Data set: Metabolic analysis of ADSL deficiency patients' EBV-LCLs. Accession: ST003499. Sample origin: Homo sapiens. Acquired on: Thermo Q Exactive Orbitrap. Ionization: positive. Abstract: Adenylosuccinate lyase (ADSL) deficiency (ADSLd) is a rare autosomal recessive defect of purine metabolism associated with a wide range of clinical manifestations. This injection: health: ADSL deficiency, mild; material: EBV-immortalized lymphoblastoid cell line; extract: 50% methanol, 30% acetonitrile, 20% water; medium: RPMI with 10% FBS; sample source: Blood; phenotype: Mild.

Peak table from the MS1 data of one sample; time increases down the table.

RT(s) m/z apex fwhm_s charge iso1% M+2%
272 338.143 1.4e5 16 - - -
272 540.446 1.1e5 18 - - -
273 118.093 8.8e5 9 - - -
273 118.120 6.8e5 8 - - -
273 118.123 4.0e5 18 - - -
274 176.139 3.5e5 18 - - -
274 98.984 3.0e5 9 - - -
274 203.139 1.8e5 15 - - -
274 117.775 1.2e5 14 - - -
274 118.399 8.5e4 10 - - -
276 184.064 1.8e5 11 - - -
276 149.117 1.3e5 44 - - -
277 251.124 9.1e5 29 - - -
277 257.147 6.4e5 13 - - -
277 288.192 3.4e5 16 - - -
277 147.998 1.9e5 10 - - -
277 84.044 1.6e5 9 - - -
277 191.128 1.5e5 6 - - -
278 235.165 7.5e5 13 1 11 -
278 166.107 5.8e5 19 - - -
278 216.058 4.7e5 18 - - -
278 186.113 3.7e5 19 - - -
278 156.042 3.3e5 8 - - -
278 460.100 2.6e5 13 - - -
278 252.997 2.6e5 125 - - -
278 231.143 1.9e5 6 - - -
278 468.389 1.9e5 94 - - -
278 199.108 1.8e5 15 - - -
278 109.076 8.4e4 8 - - -
278 74.060 8.3e4 30 - - -
279 112.087 2.8e5 115 - - -
279 236.073 2.3e5 103 - - -
279 275.104 2.2e5 98 - - -
279 208.127 2.0e5 87 - - -
279 206.140 1.7e5 18 - - -
279 132.086 1.5e5 15 - - -
279 188.128 1.5e5 10 - - -
281 132.097 3.2e5 15 - - -
281 176.066 2.2e5 14 - - -
281 391.284 1.8e5 9 - - -
